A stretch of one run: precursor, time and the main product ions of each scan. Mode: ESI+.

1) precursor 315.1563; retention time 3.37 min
strong (>30%): 207.054 233.070 251.080 277.096 293.144 315.156
medium (5-30%): 145.017 161.065 163.028 174.073 181.038 183.078 189.043 196.086 205.091 218.099 225.064 271.130

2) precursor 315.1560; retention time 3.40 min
strong (>30%): 207.054 233.070 251.080 277.096 293.144 315.156
medium (5-30%): 145.017 161.065 163.028 174.073 181.039 183.078 189.043 196.085 205.091 218.099 225.065 271.130

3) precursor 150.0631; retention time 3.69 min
strong (>30%): 105.035
medium (5-30%): 77.039 95.049 106.038

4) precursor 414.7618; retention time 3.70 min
strong (>30%): 89.060 133.086 233.079
medium (5-30%): 102.068 124.081 149.059 177.112 205.130 234.083
weak (<5%): 73.029 87.044

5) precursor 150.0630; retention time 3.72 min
strong (>30%): 105.035
medium (5-30%): 77.039 95.049 106.038

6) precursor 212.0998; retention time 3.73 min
strong (>30%): 105.034 149.060
medium (5-30%): 77.039 95.049 106.037 150.063

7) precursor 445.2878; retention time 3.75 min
strong (>30%): 233.079
medium (5-30%): 89.060 133.086 177.112 234.082
weak (<5%): 144.078

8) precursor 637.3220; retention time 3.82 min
strong (>30%): 343.165 344.173 637.322
medium (5-30%): 345.176 469.256 470.260 512.238 633.839 634.342
weak (<5%): 513.241 634.844

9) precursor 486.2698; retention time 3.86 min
strong (>30%): 361.187
medium (5-30%): 196.108 343.176 362.190 486.271

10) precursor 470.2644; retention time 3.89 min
strong (>30%): 345.181 470.264
medium (5-30%): 110.071 126.091 156.077 166.086 180.102 285.159 344.173 346.184 468.306

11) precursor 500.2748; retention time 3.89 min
strong (>30%): 343.165 344.173 375.191 468.249
medium (5-30%): 133.086 166.087 210.113 331.165 345.149 345.176 359.160 360.165 374.183 376.194 469.252 500.275
weak (<5%): 89.060 180.102

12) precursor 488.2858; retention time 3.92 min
strong (>30%): 196.108
medium (5-30%): 178.098 184.109 197.111 273.123 333.144 474.357 488.286
weak (<5%): 110.071 180.102 345.145

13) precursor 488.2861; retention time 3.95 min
strong (>30%): 196.108 273.124 333.144 345.144
medium (5-30%): 168.101 178.098 180.102 197.111 277.142 331.128 332.132 334.148 346.147 361.137 470.229 474.356 486.267 488.288

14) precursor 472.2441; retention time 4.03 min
strong (>30%): 180.102
medium (5-30%): 124.075 168.066 181.105 303.170 347.160
weak (<5%): 304.175 348.163

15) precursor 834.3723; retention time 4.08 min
strong (>30%): 180.102
medium (5-30%): 181.105 305.186 530.195
weak (<5%): 531.198

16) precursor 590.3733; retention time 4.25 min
strong (>30%): 299.176
medium (5-30%): 115.075 300.180 423.251 467.240
weak (<5%): 466.234

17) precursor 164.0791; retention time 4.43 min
strong (>30%): 95.049 105.035
medium (5-30%): 77.040 106.038

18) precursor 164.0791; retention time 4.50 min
strong (>30%): 105.035
medium (5-30%): 77.039 95.050 106.039

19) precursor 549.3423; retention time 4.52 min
strong (>30%): 299.176 300.183 301.189 424.260 425.267 549.344
medium (5-30%): 426.274 427.278
weak (<5%): 302.193

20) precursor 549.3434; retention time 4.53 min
strong (>30%): 299.176 300.183 549.344
medium (5-30%): 301.187 424.260 425.267 426.272

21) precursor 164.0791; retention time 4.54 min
strong (>30%): 95.049 105.035
medium (5-30%): 77.039 106.038

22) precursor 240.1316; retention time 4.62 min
strong (>30%): 105.034
medium (5-30%): 95.049 106.037 163.076
weak (<5%): 77.039

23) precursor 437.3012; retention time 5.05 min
strong (>30%): 141.066 435.272 437.301
medium (5-30%): 123.056 142.069 418.333
weak (<5%): 107.085

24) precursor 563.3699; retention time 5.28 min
strong (>30%): 561.341 563.372
medium (5-30%): 172.134 227.130
weak (<5%): 125.097 154.124 171.102 180.103 189.114 213.114 245.143 261.112 291.173 323.186 401.217 447.274 505.313 560.332

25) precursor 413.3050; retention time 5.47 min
strong (>30%): 107.085 119.086 133.101 145.101 147.118 159.118 161.133 213.162 227.180 411.258 413.301
medium (5-30%): 95.087 105.070 121.103 135.116 199.150 201.165 215.182

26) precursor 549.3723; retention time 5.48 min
strong (>30%): 412.237 468.300 547.377
medium (5-30%): 89.061 176.110 306.190 324.185 350.203 368.211 394.236 413.241 438.271 469.304 470.300 500.307 512.343 546.350 549.378

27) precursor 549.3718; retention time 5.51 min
strong (>30%): 412.237 468.300 547.380
medium (5-30%): 176.111 280.160 306.187 324.186 350.209 368.211 369.214 394.238 413.239 469.303 470.302 500.308 512.344 546.350 549.377

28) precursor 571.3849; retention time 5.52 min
strong (>30%): 412.238 468.300 469.304
medium (5-30%): 89.060 101.097 176.111 306.186 324.185 368.211 369.220 394.238 413.238 456.266 470.303 512.331 513.337 556.369 569.328

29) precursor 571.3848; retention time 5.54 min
strong (>30%): 368.212 412.237 468.300 569.328
medium (5-30%): 89.060 176.113 227.131 324.183 350.211 369.217 394.232 413.239 456.265 469.301 470.298 512.330 513.334 556.369

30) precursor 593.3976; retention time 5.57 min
strong (>30%): 591.408
medium (5-30%): 125.097 189.113 213.113 227.129 228.132 384.210 402.221
weak (<5%): 398.227 416.236 468.302 512.327

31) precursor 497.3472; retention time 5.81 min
strong (>30%): 81.070 95.086 107.086 109.102 119.086 121.102 133.101 135.118 145.102 147.117 149.097 159.117 161.133 165.092 197.192 221.154 494.189 495.309

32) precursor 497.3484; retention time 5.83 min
strong (>30%): 81.071 93.070 95.086 107.086 109.102 119.086 121.102 133.101 135.118 145.102 147.118 149.097 161.134 163.149 223.170 249.185 283.177 495.322

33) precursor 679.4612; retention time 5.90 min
strong (>30%): 679.461
medium (5-30%): 211.207 337.106 357.280 365.137 365.230 367.212 415.283 677.446
weak (<5%): 193.196 249.186 338.112 358.284 365.194 366.142 368.216 416.288 676.420

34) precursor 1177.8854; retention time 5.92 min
strong (>30%): 357.281 358.284
medium (5-30%): 339.270 375.291 376.294 785.594 786.598
weak (<5%): 359.287

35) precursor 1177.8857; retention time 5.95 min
strong (>30%): 357.281 358.284 375.291
medium (5-30%): 339.270 359.287 376.295 767.584 785.595 786.598
weak (<5%): 787.602

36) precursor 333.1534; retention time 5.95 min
strong (>30%): 149.061
medium (5-30%): 105.034 150.064

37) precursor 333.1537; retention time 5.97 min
strong (>30%): 105.034 149.061
medium (5-30%): 150.064

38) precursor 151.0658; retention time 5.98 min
strong (>30%): 95.050 105.036
medium (5-30%): 77.039 106.039 149.061

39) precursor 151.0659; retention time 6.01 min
strong (>30%): 95.050 105.036
medium (5-30%): 77.040 106.039 149.061

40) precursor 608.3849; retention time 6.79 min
strong (>30%): 133.088 605.435 606.438
medium (5-30%): 89.062 121.068 124.084 144.080 166.094 177.116 188.108 247.211 267.161 291.240 363.184 407.213 451.239 452.243 495.266

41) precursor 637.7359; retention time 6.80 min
strong (>30%): 133.089 177.116 247.211 337.212 355.223 635.445
medium (5-30%): 89.062 121.067 144.080 166.094 291.239 319.201 338.216 365.143 407.212 451.241 495.267 634.433

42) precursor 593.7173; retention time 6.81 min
strong (>30%): 89.063 121.069 133.091 144.082 177.118 247.215 407.219 451.246 495.274 591.423
medium (5-30%): 147.085 165.099 166.097 221.147 291.243 363.191 539.302 590.414

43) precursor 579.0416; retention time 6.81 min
strong (>30%): 89.063 121.069 133.091 177.119 247.215 407.218 451.247 495.272
medium (5-30%): 124.085 144.083 147.086 165.097 166.097 221.147 291.242 363.191 452.248 577.419

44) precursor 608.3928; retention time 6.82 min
strong (>30%): 605.444 606.447
medium (5-30%): 89.063 121.069 133.091 144.082 166.097 177.118 247.214 291.244 407.219 451.246 495.273
weak (<5%): 188.111

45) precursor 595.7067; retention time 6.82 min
strong (>30%): 595.705
medium (5-30%): 89.063 121.069 133.091 144.083 166.097 177.119 247.215 291.242 407.218 451.245 495.273 593.366 593.699 594.033
weak (<5%): 188.110 221.148 363.190

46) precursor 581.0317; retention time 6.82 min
strong (>30%): 581.028
medium (5-30%): 89.063 121.069 133.091 144.083 166.096 177.119 247.215 291.243 407.217 451.246 495.272 578.386 578.689 578.889 579.023 579.347
weak (<5%): 363.190

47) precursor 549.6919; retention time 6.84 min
strong (>30%): 89.064 121.070 133.092 177.119 247.216 407.221 451.247 495.277 546.390 547.391
medium (5-30%): 102.072 124.086 144.083 147.086 165.098 166.097 291.243 363.193

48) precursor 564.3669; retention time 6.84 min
strong (>30%): 561.419 561.510 562.423
medium (5-30%): 89.064 133.092 177.120 247.215 357.160 407.221 451.248 543.499 562.514
weak (<5%): 121.069 144.084 307.275

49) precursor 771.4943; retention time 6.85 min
strong (>30%): 771.492
medium (5-30%): 89.064 133.092 177.120 247.216 291.244
weak (<5%): 121.070 144.083 165.099 166.098 188.111 399.303 407.220 451.249 495.276 768.484 769.005 769.514

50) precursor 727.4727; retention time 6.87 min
strong (>30%): 727.469
medium (5-30%): 133.092 247.218
weak (<5%): 89.064 121.071 144.084 165.099 166.099 177.121 188.113 221.149 291.246 407.223 451.252 495.279 724.461 724.969 725.479

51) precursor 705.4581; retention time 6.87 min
strong (>30%): 705.455
medium (5-30%): 133.092 247.217
weak (<5%): 89.064 121.071 144.084 147.087 165.099 166.099 177.121 188.113 291.246 407.222 451.251 495.279 702.445 702.950 703.455

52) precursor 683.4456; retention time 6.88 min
strong (>30%): 683.441
medium (5-30%): 133.092 247.218
weak (<5%): 89.064 121.071 144.084 147.087 165.099 166.099 177.121 188.113 291.246 407.222 451.251 495.278 680.431 680.936 681.440

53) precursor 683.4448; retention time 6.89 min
strong (>30%): 683.442
medium (5-30%): 133.092 247.218
weak (<5%): 89.064 121.071 144.084 147.088 166.099 177.121 188.113 221.150 291.247 407.224 451.252 495.281 680.433 680.937 681.438

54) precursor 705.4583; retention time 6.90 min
strong (>30%): 705.456
medium (5-30%): 133.093 247.218
weak (<5%): 89.064 121.071 144.084 147.088 166.099 177.121 188.113 221.149 291.246 407.223 451.252 495.281 702.446 702.949 703.459

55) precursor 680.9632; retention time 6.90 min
strong (>30%): 89.065 121.071 133.093 144.084 177.121 247.218 291.246 451.251 677.476 678.479
medium (5-30%): 147.088 165.099 166.099 188.113 221.150 248.221 407.224 495.280

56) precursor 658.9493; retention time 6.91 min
strong (>30%): 89.064 121.071 133.093 144.085 166.099 177.121 247.218 291.247 407.224 451.252
medium (5-30%): 102.073 147.088 165.099 188.113 221.149 248.221 263.251 495.280

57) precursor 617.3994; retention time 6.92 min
strong (>30%): 617.398
medium (5-30%): 133.093 614.389
weak (<5%): 89.064 121.071 144.084 147.088 165.099 166.099 177.120 247.217 291.245 407.223 451.251 495.280 540.030 614.890 615.394

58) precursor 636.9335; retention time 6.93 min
strong (>30%): 89.064 121.071 133.092 144.085 177.121 247.217 291.245 633.446 634.450
medium (5-30%): 147.087 165.099 166.098 221.149 248.220 363.194 407.222 451.250 495.278

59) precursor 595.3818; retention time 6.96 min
strong (>30%): 595.381
medium (5-30%): 133.092
weak (<5%): 89.064 121.070 144.084 147.086 149.101 165.098 166.098 177.120 247.216 291.244 407.220 451.247 495.276 592.373 592.876 593.380

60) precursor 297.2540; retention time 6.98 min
strong (>30%): 95.090 155.150 169.129 183.146
medium (5-30%): 67.058 81.074 83.089 91.058 93.073 107.090 109.105 121.106 135.122 169.166 170.133 173.139 251.247 279.243

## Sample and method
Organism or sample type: Homo sapiens
Mass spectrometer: impact
Sample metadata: extract: methanol-water (1:1); clinical group: healthy; method: C18 reverse phase, positive ESI, Bruker Maxis Impact; material: feces
Title: SEED Grants - - Fecal
Tags: GNPS, SEED Grants, Metabolomics, Fecal
MassIVE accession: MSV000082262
